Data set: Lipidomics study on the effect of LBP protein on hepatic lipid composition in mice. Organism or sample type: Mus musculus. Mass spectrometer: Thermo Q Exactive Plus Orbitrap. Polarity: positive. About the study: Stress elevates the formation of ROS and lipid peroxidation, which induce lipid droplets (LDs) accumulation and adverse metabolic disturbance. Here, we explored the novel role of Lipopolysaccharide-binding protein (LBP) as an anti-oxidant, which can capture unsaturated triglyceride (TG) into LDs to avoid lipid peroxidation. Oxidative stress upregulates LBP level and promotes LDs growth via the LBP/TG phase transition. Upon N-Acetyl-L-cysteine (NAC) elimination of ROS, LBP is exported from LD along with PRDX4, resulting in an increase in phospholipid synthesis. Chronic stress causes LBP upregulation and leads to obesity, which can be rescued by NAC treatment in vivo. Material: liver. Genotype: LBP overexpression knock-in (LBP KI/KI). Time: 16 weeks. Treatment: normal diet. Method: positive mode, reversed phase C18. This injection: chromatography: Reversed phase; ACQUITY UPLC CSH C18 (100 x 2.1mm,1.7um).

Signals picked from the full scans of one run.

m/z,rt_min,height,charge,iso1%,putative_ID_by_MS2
913.822,19.34,7.9e6,1,63,
992.963,19.34,2.6e6,1,76,
978.946,19.34,2.4e6,1,80,C62H124NO6+
848.774,19.84,2.2e6,1,57,TG 50:2; C53H98O6 [M+NH4]+
796.743,19.87,3.9e6,1,52,TG 46:0; C49H94O6 [M+NH4]+
850.790,19.89,3.4e7,1,63,
829.729,19.89,1.4e7,1,56,
855.745,19.89,6.9e6,1,58,
876.805,19.89,6.4e6,1,67,TG 52:2; C55H102O6 [M+NH4]+
934.884,19.89,1.8e6,1,70,C59H116NO6+
824.774,19.91,7.2e7,1,56,
551.506,19.91,3.7e6,1,38,
894.853,19.91,3.7e6,1,62,C56H112NO6+
852.805,19.93,1.4e8,1,60,
878.820,19.93,5.8e7,1,64,TG 52:1; C55H104O6 [M+NH4]+
857.760,19.93,2.1e7,1,57,
883.776,19.93,8.0e6,1,65,C55H104O6 [M+Na]+
838.790,19.93,2.7e6,1,58,TG 49:0; C52H100O6 [M+NH4]+
873.735,19.93,2.1e6,1,53,
962.915,19.93,2.0e6,1,72,
1692.529,19.93,2.0e6,1,112,
936.899,19.96,5.9e6,1,74,C59H118NO6+
922.884,19.96,5.6e6,1,67,
579.537,19.96,4.9e6,1,44,
866.821,19.96,4.1e6,1,59,
906.852,19.98,8.9e6,1,74,TG 54:1; C57H108O6 [M+NH4]+
880.835,20.00,8.9e7,1,61,TG 52:0; C55H106O6 [M+NH4]+
885.791,20.00,1.6e7,1,60,
964.930,20.00,4.5e6,1,65,
950.915,20.00,3.6e6,1,75,
908.867,20.02,1.1e7,1,57,TG 54:0; C57H110O6 [M+NH4]+
913.822,20.05,2.5e6,1,53,
226.953,20.59,3.7e6,1,3,
885.793,20.59,2.2e6,1,59,C55H106NaO6+
858.765,20.59,1.8e6,1,32,
430.916,20.62,2.0e6,1,8,
758.575,21.01,2.4e6,-,-,PC 34:2; C42H80NO8P [M+H]+
760.590,21.01,2.2e6,1,43,PC 34:1; C42H82NO8P [M+H]+
